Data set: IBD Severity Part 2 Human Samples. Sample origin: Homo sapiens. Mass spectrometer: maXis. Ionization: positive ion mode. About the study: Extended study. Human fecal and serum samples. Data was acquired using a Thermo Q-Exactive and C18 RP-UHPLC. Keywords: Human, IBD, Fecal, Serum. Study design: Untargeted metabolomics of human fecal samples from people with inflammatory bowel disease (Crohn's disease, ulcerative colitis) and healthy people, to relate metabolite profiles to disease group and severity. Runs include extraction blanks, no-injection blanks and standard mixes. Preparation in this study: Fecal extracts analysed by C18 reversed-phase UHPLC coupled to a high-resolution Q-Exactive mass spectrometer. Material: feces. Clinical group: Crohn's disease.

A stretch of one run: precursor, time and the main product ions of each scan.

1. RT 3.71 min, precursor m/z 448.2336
85.028 [19] | 124.072 [19] | 180.101 [46] | 276.112 [19] | 303.167 [39]
308.118 [26] | 315.122 [26] | 322.159 [21] | 322.658 [19] | 327.216 [20]
343.412 [21] | 352.686 [20] | 371.231 [22] | 389.215 [21] | 418.236 [25]
418.741 [32] | 420.092 [20] | 423.214 [20] | 425.669 [22] | 431.181 [22]
445.222 [29] | 445.717 [50] | 446.214 [24] | 446.272 [25] | 446.302 [33]
448.228 [999]

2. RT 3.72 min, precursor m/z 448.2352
124.075 [82] | 129.103 [51] | 145.134 [48] | 180.104 [107] | 285.112 [62]
290.104 [86] | 303.173 [118] | 308.112 [192] | 409.227 [52] | 416.684 [50]
437.236 [46] | 445.215 [62] | 448.229 [999]

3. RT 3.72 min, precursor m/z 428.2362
89.062 [31] | 133.086 [30] | 166.088 [20] | 171.116 [9] | 177.111 [14]
188.919 [8] | 196.086 [8] | 303.169 [8] | 310.057 [8] | 396.225 [9]
396.724 [8] | 425.226 [55] | 425.721 [48] | 425.775 [9] | 426.219 [43]
426.720 [13] | 428.231 [999]

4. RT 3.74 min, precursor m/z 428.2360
84.082 [10] | 89.059 [23] | 124.077 [10] | 152.107 [12] | 177.111 [22]
180.099 [13] | 185.132 [11] | 296.676 [10] | 300.143 [12] | 304.091 [11]
304.125 [14] | 321.126 [11] | 327.153 [10] | 331.047 [10] | 345.189 [10]
347.244 [11] | 385.192 [12] | 425.225 [53] | 425.723 [31] | 426.185 [20]
426.217 [44] | 428.231 [999]

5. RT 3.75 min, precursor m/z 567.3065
197.131 [26] | 258.187 [30] | 303.166 [45] | 371.653 [25] | 390.661 [29]
403.181 [25] | 414.165 [25] | 427.669 [25] | 443.146 [35] | 502.258 [29]
507.314 [26] | 518.763 [27] | 521.162 [42] | 525.284 [30] | 531.283 [26]
534.304 [37] | 538.798 [38] | 564.291 [116] | 564.814 [47] | 565.299 [101]
565.374 [98] | 567.299 [999]

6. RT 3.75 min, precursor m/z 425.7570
87.043 [562] | 120.083 [914] | 133.087 [999] | 136.079 [418] | 166.088 [751]
177.112 [464] | 215.140 [398] | 221.136 [437] | 229.138 [379] | 230.141 [392]
277.234 [385] | 334.167 [516] | 386.780 [451] | 407.183 [379] | 419.217 [477]
419.824 [444]

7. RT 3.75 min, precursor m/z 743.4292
400.158 [41] | 410.712 [50] | 583.395 [40] | 664.031 [46] | 683.400 [111]
684.384 [51] | 741.343 [59] | 743.419 [999]

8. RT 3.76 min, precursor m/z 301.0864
78.034 [147] | 106.028 [320] | 121.104 [49] | 124.040 [999] | 125.043 [62]
131.006 [46] | 135.120 [43] | 139.005 [48] | 180.103 [179] | 182.100 [38]
210.960 [53] | 239.088 [45] | 270.209 [39] | 273.163 [47]

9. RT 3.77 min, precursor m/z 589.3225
89.060 [34] | 133.088 [51] | 215.142 [49] | 303.179 [26] | 414.209 [30]
418.397 [25] | 511.258 [24] | 513.334 [52] | 526.216 [23] | 531.313 [33]
556.784 [25] | 558.020 [46] | 586.041 [35] | 586.299 [187] | 586.816 [54]
587.309 [56] | 587.810 [33] | 589.315 [999]

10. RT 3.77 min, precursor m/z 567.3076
89.060 [479] | 133.086 [999] | 209.088 [181] | 221.138 [190] | 226.951 [190]
258.191 [298] | 271.127 [181] | 303.168 [311] | 491.136 [219] | 500.532 [181]
508.806 [184] | 509.294 [248] | 548.329 [232] | 563.355 [187] | 564.290 [266]
564.360 [238] | 564.787 [434] | 565.285 [282] | 565.380 [606]

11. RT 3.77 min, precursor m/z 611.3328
86.097 [60] | 133.084 [51] | 142.085 [90] | 215.140 [64] | 279.133 [60]
302.211 [64] | 311.164 [79] | 472.315 [70] | 490.320 [56] | 532.340 [151]
535.535 [55] | 592.283 [53] | 592.365 [138] | 608.319 [439] | 608.843 [75]
609.326 [248] | 609.817 [62] | 611.326 [999]

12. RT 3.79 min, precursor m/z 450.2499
86.097 [14] | 89.060 [17] | 133.086 [25] | 144.075 [12] | 166.088 [13]
177.114 [14] | 180.102 [16] | 187.108 [10] | 201.120 [9] | 229.155 [8]
269.160 [8] | 290.130 [18] | 299.149 [11] | 301.162 [11] | 303.135 [9]
309.182 [9] | 321.125 [8] | 335.144 [8] | 342.199 [8] | 356.977 [9]
403.108 [8] | 434.829 [8] | 447.235 [59] | 447.738 [56] | 448.232 [23]
448.369 [9] | 450.243 [999]

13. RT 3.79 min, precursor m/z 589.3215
89.062 [30] | 95.049 [25] | 133.088 [50] | 152.115 [17] | 215.141 [38]
219.062 [18] | 221.138 [30] | 283.188 [20] | 312.693 [18] | 328.217 [20]
472.119 [19] | 508.305 [18] | 552.766 [18] | 573.650 [22] | 581.295 [20]
586.047 [22] | 586.303 [107] | 586.802 [67] | 587.313 [41] | 587.791 [21]
589.314 [999]

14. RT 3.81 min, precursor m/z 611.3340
89.061 [31] | 112.075 [19] | 132.104 [19] | 133.087 [46] | 177.110 [20]
178.120 [22] | 303.172 [26] | 331.178 [27] | 337.178 [19] | 375.207 [31]
399.056 [16] | 403.181 [16] | 410.661 [16] | 414.203 [20] | 461.266 [16]
465.233 [15] | 500.156 [22] | 556.839 [18] | 565.274 [17] | 566.269 [18]
573.828 [17] | 574.360 [18] | 607.315 [15] | 608.318 [224] | 608.820 [118]
609.316 [86] | 611.325 [999]

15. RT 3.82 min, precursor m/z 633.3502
133.086 [469] | 177.111 [342] | 277.156 [310] | 305.157 [310] | 325.996 [272]
336.147 [272] | 349.185 [478] | 429.282 [291] | 429.874 [291] | 446.981 [371]
487.217 [277] | 502.652 [286] | 504.295 [272] | 525.279 [338] | 618.279 [286]
619.445 [291] | 630.327 [999] | 630.822 [722] | 631.334 [713] | 631.406 [295]

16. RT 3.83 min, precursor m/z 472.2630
89.059 [32] | 112.079 [9] | 129.102 [12] | 133.085 [18] | 144.077 [12]
166.091 [14] | 211.144 [10] | 224.156 [16] | 228.145 [9] | 233.159 [10]
263.123 [9] | 281.177 [11] | 320.190 [9] | 342.943 [8] | 344.172 [26]
345.181 [43] | 346.179 [16] | 347.173 [13] | 409.236 [8] | 433.284 [14]
469.247 [79] | 469.753 [47] | 470.178 [11] | 470.241 [22] | 472.257 [999]

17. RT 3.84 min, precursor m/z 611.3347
89.060 [51] | 131.070 [34] | 133.087 [129] | 166.123 [34] | 177.112 [77]
221.134 [44] | 238.184 [31] | 239.148 [41] | 282.179 [31] | 284.203 [28]
287.148 [30] | 305.157 [29] | 311.137 [26] | 375.202 [28] | 385.730 [28]
446.245 [35] | 532.330 [48] | 533.347 [44] | 552.291 [28] | 593.341 [34]
597.294 [46] | 607.330 [36] | 608.190 [28] | 608.317 [318] | 608.818 [90]
609.241 [37] | 609.328 [77] | 611.326 [999]

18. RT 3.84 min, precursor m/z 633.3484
89.061 [409] | 133.088 [665] | 155.067 [143] | 199.099 [146] | 226.954 [109]
239.155 [139] | 243.121 [148] | 263.151 [135] | 290.049 [154] | 295.146 [113]
327.203 [143] | 393.214 [163] | 538.565 [122] | 541.398 [124] | 574.699 [116]
585.287 [109] | 611.290 [116] | 630.330 [999] | 630.831 [940] | 631.336 [312]
631.834 [310]

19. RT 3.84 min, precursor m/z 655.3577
133.082 [42] | 215.140 [49] | 243.125 [46] | 333.145 [60] | 351.160 [90]
414.200 [42] | 445.860 [43] | 466.244 [44] | 514.219 [64] | 523.190 [39]
538.347 [53] | 563.036 [40] | 569.758 [39] | 591.324 [50] | 621.833 [52]
644.350 [54] | 651.823 [42] | 652.346 [150] | 652.848 [90] | 653.343 [100]
655.353 [999]

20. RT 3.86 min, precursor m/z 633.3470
89.059 [47] | 90.066 [18] | 129.051 [18] | 133.086 [84] | 177.113 [17]
197.076 [13] | 221.131 [13] | 283.176 [15] | 287.148 [21] | 305.158 [45]
350.888 [21] | 419.228 [15] | 504.241 [17] | 550.355 [12] | 575.245 [14]
592.310 [12] | 602.326 [13] | 612.321 [13] | 622.350 [23] | 623.847 [13]
629.254 [12] | 630.226 [12] | 630.329 [193] | 630.832 [109] | 631.291 [18]
631.333 [24] | 631.836 [13] | 633.339 [999]

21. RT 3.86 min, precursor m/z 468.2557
110.072 [70] | 156.077 [65] | 211.121 [40] | 212.130 [24] | 225.143 [27]
271.145 [28] | 283.142 [25] | 284.155 [20] | 285.160 [156] | 343.166 [196]
344.173 [999] | 345.176 [253] | 346.185 [35]

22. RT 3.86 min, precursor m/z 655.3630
89.060 [402] | 133.086 [540] | 177.110 [293] | 187.066 [201] | 217.104 [261]
239.147 [251] | 261.140 [205] | 303.138 [208] | 327.202 [286] | 374.189 [215]
533.231 [261] | 539.086 [205] | 597.792 [201] | 622.035 [420] | 641.204 [205]
651.910 [282] | 652.345 [999] | 652.850 [470] | 653.347 [215] | 653.847 [265]

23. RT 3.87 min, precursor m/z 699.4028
152.084 [52] | 199.148 [81] | 243.179 [56] | 333.079 [59] | 333.879 [51]
558.357 [54] | 559.352 [67] | 618.388 [61] | 619.380 [61] | 633.333 [111]
634.350 [54] | 636.375 [52] | 639.369 [111] | 642.373 [92] | 644.005 [69]
669.255 [172] | 670.247 [95] | 697.867 [64] | 699.397 [999]

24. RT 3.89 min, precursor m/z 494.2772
89.058 [30] | 120.084 [25] | 156.014 [19] | 166.091 [36] | 180.104 [17]
188.103 [27] | 221.139 [17] | 289.193 [20] | 312.848 [16] | 327.072 [16]
333.069 [19] | 335.826 [17] | 346.684 [16] | 382.949 [20] | 402.719 [23]
408.091 [21] | 408.975 [17] | 431.241 [33] | 431.746 [30] | 474.266 [32]
475.356 [17] | 491.259 [85] | 491.763 [71] | 494.270 [999]

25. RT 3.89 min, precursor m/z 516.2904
70.065 [89] | 104.054 [73] | 120.082 [74] | 129.102 [83] | 154.083 [48]
173.129 [85] | 229.155 [999] | 230.156 [138] | 233.097 [81] | 261.096 [75]
300.143 [51] | 302.151 [51] | 303.151 [49] | 303.708 [51] | 311.084 [50]
333.064 [149] | 385.217 [60] | 386.063 [55] | 388.213 [60] | 389.188 [97]
414.928 [50] | 446.090 [51] | 452.949 [49] | 483.313 [56] | 484.258 [80]
502.274 [76] | 514.289 [58] | 516.288 [54]

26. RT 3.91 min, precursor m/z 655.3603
81.072 [24] | 89.059 [74] | 133.087 [67] | 177.113 [40] | 199.098 [28]
221.137 [28] | 287.148 [47] | 303.162 [25] | 304.156 [28] | 305.155 [27]
311.078 [36] | 319.167 [25] | 341.146 [30] | 342.158 [29] | 393.205 [27]
415.251 [25] | 503.286 [25] | 533.244 [42] | 534.243 [35] | 546.953 [26]
622.029 [44] | 644.857 [40] | 652.351 [250] | 652.845 [96] | 653.248 [30]
653.360 [63] | 653.848 [36] | 655.352 [999]

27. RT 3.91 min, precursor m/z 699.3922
221.137 [26] | 312.086 [24] | 314.216 [28] | 323.160 [30] | 355.046 [45]
457.821 [25] | 547.299 [27] | 588.284 [24] | 610.233 [26] | 618.384 [43]
619.362 [40] | 621.003 [24] | 622.041 [24] | 633.338 [30] | 636.377 [36]
644.013 [113] | 644.247 [27] | 645.049 [24] | 653.333 [27] | 660.391 [44]
678.407 [57] | 679.305 [26] | 696.316 [29] | 696.370 [153] | 696.855 [24]
697.399 [54] | 697.873 [39] | 699.384 [999]

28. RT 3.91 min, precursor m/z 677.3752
89.059 [195] | 133.085 [469] | 177.110 [186] | 217.109 [123] | 283.177 [114]
284.188 [171] | 301.158 [77] | 333.067 [126] | 421.840 [85] | 458.144 [79]
496.226 [95] | 521.260 [79] | 535.484 [85] | 539.358 [93] | 543.306 [93]
592.834 [125] | 600.383 [99] | 658.224 [77] | 659.399 [265] | 660.416 [76]
666.325 [90] | 674.272 [114] | 674.354 [999] | 674.867 [408] | 675.355 [171]
675.852 [109]

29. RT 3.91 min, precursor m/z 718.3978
180.103 [43] | 243.175 [51] | 301.138 [38] | 328.238 [40] | 341.144 [35]
367.726 [40] | 413.758 [34] | 447.777 [34] | 495.958 [40] | 538.315 [34]
571.777 [34] | 604.279 [86] | 636.385 [71] | 658.363 [122] | 674.335 [38]
681.312 [43] | 714.901 [37] | 718.389 [999]

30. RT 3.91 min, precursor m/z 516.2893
112.077 [22] | 120.082 [19] | 129.101 [24] | 144.077 [46] | 166.089 [67]
177.112 [31] | 202.064 [20] | 210.115 [19] | 229.154 [61] | 230.166 [15]
262.129 [17] | 287.138 [15] | 313.158 [15] | 318.701 [16] | 333.060 [21]
340.180 [22] | 363.145 [16] | 378.043 [23] | 389.124 [22] | 441.243 [20]
495.303 [22] | 496.287 [16] | 497.240 [15] | 513.221 [15] | 513.274 [33]
513.779 [40] | 514.273 [24] | 516.283 [999]

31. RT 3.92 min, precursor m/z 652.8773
89.060 [390] | 101.070 [117] | 111.044 [159] | 133.086 [999] | 143.073 [87]
155.071 [120] | 177.114 [311] | 199.093 [178] | 241.104 [90] | 283.176 [96]
287.150 [178] | 341.147 [235] | 374.235 [108] | 375.208 [152] | 419.231 [131]
437.234 [96] | 450.267 [105] | 486.217 [134] | 561.047 [88] | 583.050 [88]
611.376 [96] | 626.345 [112] | 649.360 [87] | 650.873 [156] | 651.350 [513]

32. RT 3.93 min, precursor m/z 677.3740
87.044 [15] | 89.059 [53] | 120.083 [14] | 133.087 [91] | 134.091 [13]
173.077 [34] | 177.112 [18] | 217.105 [26] | 219.107 [13] | 228.136 [18]
261.123 [16] | 331.175 [21] | 349.185 [14] | 393.218 [13] | 437.240 [25]
459.275 [13] | 482.261 [13] | 514.330 [15] | 599.381 [27] | 618.418 [13]
622.038 [20] | 656.300 [20] | 674.355 [125] | 674.854 [100] | 675.270 [20]
675.375 [42] | 675.855 [15] | 677.364 [999]

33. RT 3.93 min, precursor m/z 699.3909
89.060 [134] | 133.086 [147] | 175.094 [34] | 177.111 [34] | 283.173 [41]
287.152 [35] | 320.206 [34] | 329.164 [28] | 393.215 [47] | 474.799 [26]
481.256 [31] | 558.587 [29] | 567.276 [34] | 587.920 [34] | 618.367 [73]
625.305 [30] | 636.381 [43] | 644.015 [62] | 678.393 [80] | 679.411 [27]
680.407 [38] | 688.365 [26] | 689.471 [28] | 696.319 [62] | 696.366 [101]
696.868 [74] | 697.379 [90] | 699.383 [999]

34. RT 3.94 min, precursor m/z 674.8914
87.045 [296] | 89.060 [927] | 133.084 [841] | 155.070 [357] | 177.113 [999]
195.118 [321] | 239.148 [535] | 287.150 [311] | 300.179 [464] | 330.154 [291]
375.200 [449] | 394.212 [291] | 437.202 [291] | 437.235 [377] | 442.204 [296]
446.249 [316] | 447.172 [306] | 448.223 [291] | 481.252 [321] | 599.384 [683]
613.340 [336] | 619.272 [367] | 639.205 [352] | 655.298 [326] | 655.390 [321]
656.306 [336] | 667.123 [357] | 673.316 [657]

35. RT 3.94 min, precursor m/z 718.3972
111.044 [44] | 177.110 [57] | 296.144 [39] | 399.714 [42] | 413.237 [71]
422.771 [48] | 481.277 [63] | 551.605 [39] | 594.860 [52] | 605.840 [39]
636.383 [45] | 658.368 [90] | 716.409 [45] | 718.388 [999]

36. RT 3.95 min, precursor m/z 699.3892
87.044 [31] | 89.060 [76] | 133.086 [79] | 155.073 [22] | 177.113 [25]
305.158 [34] | 327.184 [18] | 328.223 [17] | 332.164 [15] | 393.211 [18]
437.232 [33] | 558.355 [16] | 564.942 [16] | 569.323 [16] | 618.375 [36]
644.003 [34] | 678.391 [29] | 679.402 [30] | 688.385 [35] | 688.889 [19]
695.432 [16] | 696.364 [167] | 696.879 [105] | 697.312 [16] | 697.370 [58]
697.433 [24] | 697.862 [21] | 699.381 [999]

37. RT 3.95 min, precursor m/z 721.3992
89.062 [61] | 133.084 [136] | 177.112 [47] | 213.122 [115] | 419.234 [46]
481.269 [54] | 525.293 [50] | 630.059 [36] | 685.376 [46] | 700.337 [36]
718.310 [36] | 718.389 [999] | 718.887 [101] | 719.386 [402] | 719.886 [41]
721.390 [946]

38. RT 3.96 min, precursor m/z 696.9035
89.059 [775] | 133.087 [999] | 199.093 [246] | 221.138 [274] | 261.130 [211]
279.177 [303] | 283.177 [224] | 328.232 [252] | 332.729 [211] | 349.182 [425]
413.280 [221] | 415.224 [293] | 481.263 [195] | 499.338 [198] | 526.239 [192]
554.748 [195] | 558.345 [296] | 576.366 [230] | 618.373 [646] | 622.054 [208]
678.387 [277] | 678.429 [262] | 679.399 [359] | 680.427 [195] | 688.363 [299]
688.901 [321] | 695.281 [407] | 695.382 [208]

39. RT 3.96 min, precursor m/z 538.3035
166.088 [408] | 177.116 [586] | 283.182 [387] | 320.188 [413] | 322.188 [304]
357.728 [361] | 445.259 [314] | 453.183 [309] | 456.842 [298] | 483.303 [335]
501.241 [298] | 503.329 [351] | 527.374 [309] | 535.290 [664] | 535.779 [999]
536.273 [482] | 536.314 [398] | 536.801 [549]

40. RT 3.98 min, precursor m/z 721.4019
67.944 [24] | 89.060 [89] | 133.087 [100] | 139.062 [21] | 177.108 [39]
221.141 [35] | 283.172 [29] | 327.198 [46] | 460.279 [29] | 557.912 [21]
592.022 [20] | 622.019 [27] | 670.202 [21] | 691.213 [21] | 711.402 [22]
718.387 [444] | 718.885 [108] | 719.393 [263] | 721.391 [999]

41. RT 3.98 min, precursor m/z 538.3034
133.086 [29] | 173.134 [33] | 177.121 [28] | 245.175 [23] | 275.172 [28]
304.095 [23] | 346.218 [26] | 370.844 [27] | 409.230 [27] | 473.185 [27]
483.100 [26] | 520.266 [24] | 528.355 [31] | 535.287 [60] | 535.794 [45]
536.276 [64] | 536.349 [25] | 536.438 [73] | 538.296 [999]

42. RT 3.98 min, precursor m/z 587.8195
86.096 [58] | 129.101 [46] | 142.084 [56] | 201.123 [64] | 215.140 [999]
216.141 [75] | 229.110 [51] | 229.153 [75] | 244.131 [48] | 325.845 [42]
340.209 [47] | 358.220 [60] | 414.260 [42] | 464.258 [42] | 479.574 [42]
489.249 [85] | 516.927 [42] | 528.192 [42] | 529.788 [86] | 558.021 [53]
567.336 [50] | 585.299 [49] | 585.406 [42] | 585.825 [58] | 586.059 [93]

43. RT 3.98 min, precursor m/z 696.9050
89.060 [700] | 103.061 [157] | 111.043 [228] | 131.072 [285] | 133.084 [999]
155.072 [228] | 177.117 [559] | 221.139 [252] | 239.149 [252] | 243.122 [198]
283.172 [174] | 304.173 [157] | 316.188 [168] | 328.214 [220] | 331.170 [217]
349.185 [233] | 376.228 [176] | 419.182 [160] | 558.356 [157] | 571.700 [157]
618.372 [225] | 622.024 [179] | 667.254 [176] | 677.398 [163] | 678.395 [402]
694.395 [372] | 695.297 [225] | 695.340 [301]

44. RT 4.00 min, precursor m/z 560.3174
111.027 [203] | 133.085 [437] | 166.094 [283] | 177.114 [384] | 210.115 [482]
256.120 [210] | 309.705 [335] | 310.695 [423] | 322.716 [356] | 350.672 [234]
415.149 [269] | 417.135 [199] | 445.168 [234] | 476.216 [210] | 557.302 [999]
557.795 [339] | 558.329 [531] | 558.377 [220]

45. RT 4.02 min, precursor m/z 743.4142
89.059 [313] | 133.086 [979] | 188.102 [215] | 221.134 [244] | 229.153 [295]
243.122 [195] | 252.128 [193] | 305.157 [348] | 331.176 [479] | 333.187 [169]
377.209 [160] | 393.206 [262] | 437.240 [158] | 438.234 [206] | 481.256 [246]
582.345 [164] | 622.017 [160] | 644.020 [475] | 662.403 [160] | 687.396 [180]
705.411 [160] | 732.414 [424] | 732.910 [184] | 740.393 [999] | 740.902 [886]
741.273 [198] | 741.392 [626] | 741.893 [340]

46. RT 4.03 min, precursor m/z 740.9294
89.059 [720] | 121.064 [249] | 131.069 [318] | 133.087 [708] | 177.113 [375]
229.156 [295] | 263.145 [329] | 283.177 [444] | 305.157 [268] | 437.232 [237]
463.257 [218] | 481.263 [375] | 503.311 [279] | 525.283 [260] | 539.287 [260]
567.286 [218] | 629.266 [253] | 644.013 [425] | 653.319 [245] | 732.417 [589]
732.916 [915] | 733.408 [299] | 737.388 [999] | 738.383 [375] | 739.319 [341]
739.390 [387]

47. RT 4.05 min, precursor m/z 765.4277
89.059 [457] | 133.087 [539] | 177.113 [330] | 181.023 [85] | 221.147 [88]
299.109 [106] | 303.175 [85] | 471.807 [87] | 496.059 [85] | 501.168 [87]
569.315 [115] | 613.351 [125] | 622.025 [88] | 644.008 [128] | 701.397 [112]
701.919 [102] | 705.035 [88] | 754.420 [147] | 755.430 [93] | 757.423 [108]
762.409 [999] | 762.915 [670] | 763.410 [365] | 763.920 [136]

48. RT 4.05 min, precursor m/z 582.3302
120.082 [170] | 133.089 [265] | 134.090 [204] | 164.108 [233] | 166.089 [584]
177.113 [173] | 213.120 [170] | 215.139 [187] | 229.157 [319] | 276.162 [299]
290.679 [176] | 302.102 [227] | 341.208 [201] | 353.720 [164] | 354.220 [342]
410.928 [164] | 452.249 [196] | 481.134 [164] | 507.302 [173] | 510.975 [204]
542.818 [256] | 561.348 [164] | 566.367 [196] | 579.357 [999] | 579.747 [167]
579.823 [225] | 580.344 [510] | 580.816 [342]

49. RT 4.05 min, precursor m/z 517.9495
89.060 [430] | 129.105 [220] | 133.087 [181] | 155.109 [181] | 166.091 [238]
189.164 [208] | 199.104 [184] | 229.157 [220] | 231.142 [187] | 309.698 [178]
318.709 [259] | 320.199 [187] | 331.149 [196] | 331.221 [202] | 335.216 [181]
337.256 [229] | 340.278 [181] | 349.186 [211] | 350.202 [175] | 393.210 [244]
398.227 [178] | 442.110 [229] | 462.267 [716] | 463.270 [223] | 464.264 [178]
484.249 [316] | 515.938 [996] | 516.263 [999]

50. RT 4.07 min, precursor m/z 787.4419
89.061 [158] | 133.091 [203] | 177.113 [322] | 305.162 [78] | 393.208 [90]
591.326 [81] | 609.071 [96] | 710.459 [92] | 783.970 [195] | 784.421 [223]
784.926 [299] | 785.426 [999] | 785.923 [178]

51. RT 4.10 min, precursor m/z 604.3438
120.081 [59] | 133.088 [91] | 231.117 [62] | 303.169 [68] | 320.211 [46]
374.163 [46] | 401.934 [58] | 419.028 [56] | 428.191 [50] | 438.956 [56]
447.774 [49] | 462.196 [58] | 463.213 [120] | 463.784 [47] | 464.216 [441]
465.217 [69] | 480.216 [71] | 481.211 [58] | 554.330 [63] | 558.628 [78]
574.953 [67] | 580.929 [63] | 584.365 [48] | 587.284 [339] | 602.322 [75]
602.378 [71] | 602.818 [94] | 604.336 [999]
